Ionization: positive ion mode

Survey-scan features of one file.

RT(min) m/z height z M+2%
10.23 158.968 5.4e1 - -
10.23 390.337 2.5e1 - -
10.23 446.271 2.0e1 - -
10.24 498.328 4.5e1 - -
10.24 460.279 3.0e1 - -
10.24 732.317 2.7e1 - -
10.24 615.318 1.9e1 - -
10.24 705.847 1.7e1 2 -
10.24 678.399 1.5e1 - -
10.24 112.524 9.1e0 - -
10.25 128.957 2.8e1 - -
10.25 184.995 1.9e1 - -
10.25 201.012 1.7e1 - -
10.26 158.014 9.1e0 - -
10.27 111.526 1.9e1 - -
10.27 366.660 1.7e1 - -
10.27 143.968 1.7e1 - -
10.27 367.657 2.8e1 - -
10.27 390.329 2.6e1 - -
10.27 369.159 1.6e1 - -
10.27 404.340 1.6e1 - -
10.29 297.247 1.3e1 - -
10.29 142.967 1.2e1 - -
10.29 573.255 1.2e1 - -
10.29 111.987 1.0e1 - -
10.29 633.317 9.1e0 - -
10.29 141.000 9.1e0 - -
10.30 381.273 2.4e1 - -
10.31 286.631 9.1e0 - -
10.32 733.325 1.5e1 - -
10.33 569.251 1.9e1 - -
10.34 492.278 3.4e1 - -
10.35 492.295 3.1e1 - -
10.36 367.160 5.9e1 - -
10.36 112.020 4.9e1 - -
10.37 110.022 3.0e1 - -
10.37 130.972 2.7e1 - -
10.38 182.992 2.9e1 - -
10.38 404.355 1.5e1 - -
10.38 286.126 9.1e0 - -
10.38 286.627 8.8e0 - -
10.39 253.222 1.0e1 - -
10.40 515.336 3.2e1 - -
10.41 154.992 2.1e1 - -
10.41 141.002 1.2e1 - -
10.42 117.967 1.0e1 - -
10.43 390.336 2.5e1 - -
10.43 569.266 1.8e1 - -
10.43 184.994 1.3e1 - -
10.43 480.331 1.2e1 - -
10.43 596.298 1.2e1 - -
10.43 730.805 1.1e1 - -
10.44 704.850 3.6e1 - -
10.44 115.970 1.8e1 - -
10.44 201.016 1.7e1 - -
10.44 128.961 2.7e1 - -
10.44 346.302 2.0e1 - -
10.44 286.135 1.6e1 2 -
10.44 779.315 1.5e1 - -
10.45 660.372 3.9e1 - -
10.45 732.303 3.7e1 - -
10.46 368.157 5.2e1 - -
10.46 309.218 1.9e1 - -
10.46 1370.790 1.2e1 - -
10.46 480.312 1.1e1 - -
10.46 415.229 9.1e0 - -
10.46 169.985 8.1e0 - -
10.47 498.325 3.8e1 - -
10.47 756.433 1.1e1 - -
10.47 570.262 9.1e0 - -
10.48 336.268 3.5e1 - -
10.48 128.957 3.3e1 - -
10.48 706.849 2.6e1 - -
10.48 262.237 2.3e1 - -
10.48 571.248 2.1e1 - -
10.48 573.250 1.4e1 - -
10.48 709.445 1.4e1 - -
10.49 677.394 5.8e1 - -
10.49 704.337 5.0e1 - -
10.49 366.153 4.9e1 - -
10.49 733.301 3.1e1 - -
10.49 595.295 4.2e1 - -
10.50 701.374 4.4e1 - -
10.50 577.288 2.0e1 - -
10.50 241.892 1.3e1 - -
10.50 615.302 1.1e1 - -
10.52 516.329 1.9e1 - -
10.52 102.095 1.5e1 - -
10.52 1153.644 1.4e1 - -
10.53 730.804 1.3e1 - -
10.55 182.985 2.4e1 - -
10.56 139.995 2.5e1 - -
10.56 130.973 2.4e1 - -
10.57 595.291 2.8e1 - -
10.57 153.983 8.5e0 - -
10.58 733.313 1.6e1 - -
10.58 458.269 9.1e0 - -
10.59 412.224 2.2e1 - -
10.59 241.897 1.6e1 - -
10.59 706.336 1.5e1 - -
10.59 432.233 1.3e1 - -
10.59 633.260 1.0e1 - -
10.60 478.298 2.5e1 - -
10.60 568.269 9.9e0 - -
10.61 355.287 1.6e1 - -
10.61 102.097 1.0e1 - -
10.62 700.362 4.9e1 - -
10.62 595.307 2.8e1 - -
10.62 115.967 2.1e1 - -
10.62 275.210 1.6e1 - -
10.62 572.262 1.4e1 - -
10.63 336.267 1.8e1 - -
10.63 577.302 1.7e1 - -
10.63 480.302 9.7e0 - -
10.64 111.524 2.4e1 - -
10.64 617.253 1.8e1 - -
10.65 492.279 3.8e1 - -
10.65 452.251 3.0e1 - -
10.66 111.988 1.4e1 - -
10.67 184.993 1.6e1 - -
10.68 139.991 3.7e1 - -
10.68 154.998 2.8e1 - -
10.68 732.317 1.5e1 - -
10.69 368.157 2.1e1 - -
10.69 185.002 8.2e0 - -
10.71 115.972 2.2e1 - -
10.71 140.997 1.3e1 - -
10.71 101.070 1.0e1 - -
10.71 695.421 3.9e1 - -
10.71 201.010 1.7e1 - -
10.71 705.337 1.6e1 - -
10.73 358.171 1.0e1 - -
10.73 117.964 9.1e0 - -
10.73 706.355 8.1e0 - -
10.74 367.153 4.1e1 - -
10.74 696.432 1.6e1 - -
10.75 115.968 2.1e1 - -
10.75 101.075 1.1e1 - -
10.76 700.370 5.1e1 - -
10.76 731.296 4.6e1 1 -
10.76 366.162 1.9e1 - -
10.76 695.408 3.9e1 - -
10.76 617.261 1.5e1 - -
10.76 705.826 1.2e1 - -
10.77 468.334 1.1e1 - -
10.77 498.328 1.0e1 - -
10.78 243.224 1.9e1 - -
10.80 140.999 1.7e1 - -
10.80 452.263 1.4e1 - -
10.82 477.294 3.9e1 - -
10.84 182.988 3.0e1 - -
10.84 112.523 1.4e1 - -
10.84 331.141 1.1e1 - -
10.87 110.025 2.4e1 - -
10.87 113.023 1.3e1 - -
10.87 186.969 2.7e1 - -
10.87 143.966 2.4e1 - -
10.87 348.153 1.2e1 - -
10.88 184.996 2.3e1 - -
10.89 182.993 2.8e1 - -
10.89 412.215 9.1e0 - -
10.91 155.007 2.8e1 - -
10.91 113.019 1.7e1 - -
10.91 102.094 1.0e1 - -
10.93 563.188 9.1e0 - -
10.93 577.288 2.3e1 - -
10.93 130.971 2.2e1 - -
10.94 488.261 2.7e1 - -
10.95 507.272 1.3e1 - -
10.96 335.274 2.1e1 - -
10.96 233.160 1.0e1 - -
10.97 140.997 1.6e1 - -
10.97 470.236 1.4e1 - -
10.98 186.977 2.3e1 - -
10.98 101.014 9.1e0 - -
10.98 111.987 1.2e1 - -
10.98 302.995 1.0e1 - -
11.00 527.254 3.8e1 - -
11.00 469.239 3.3e1 - -
11.01 335.259 2.0e1 - -
11.01 145.965 8.8e0 - -
11.02 184.996 2.4e1 - -
11.03 1009.528 1.4e1 1 -
11.03 229.053 9.1e0 - -
11.04 111.524 2.7e1 - -
11.04 115.974 2.2e1 - -
11.04 506.275 3.0e1 - -
11.04 331.131 8.1e0 - -
11.05 143.970 1.6e1 - -
11.05 165.991 1.2e1 - -
11.06 500.286 1.3e1 - -
11.07 577.279 2.5e1 - -
11.07 563.183 1.1e1 - -
11.08 100.015 8.9e0 - -
11.09 355.304 1.1e1 - -
11.09 113.971 5.4e1 - -
11.10 115.971 2.2e1 - -
11.10 130.975 1.8e1 - -
11.10 982.565 1.6e1 - -
11.10 185.996 1.1e1 - -
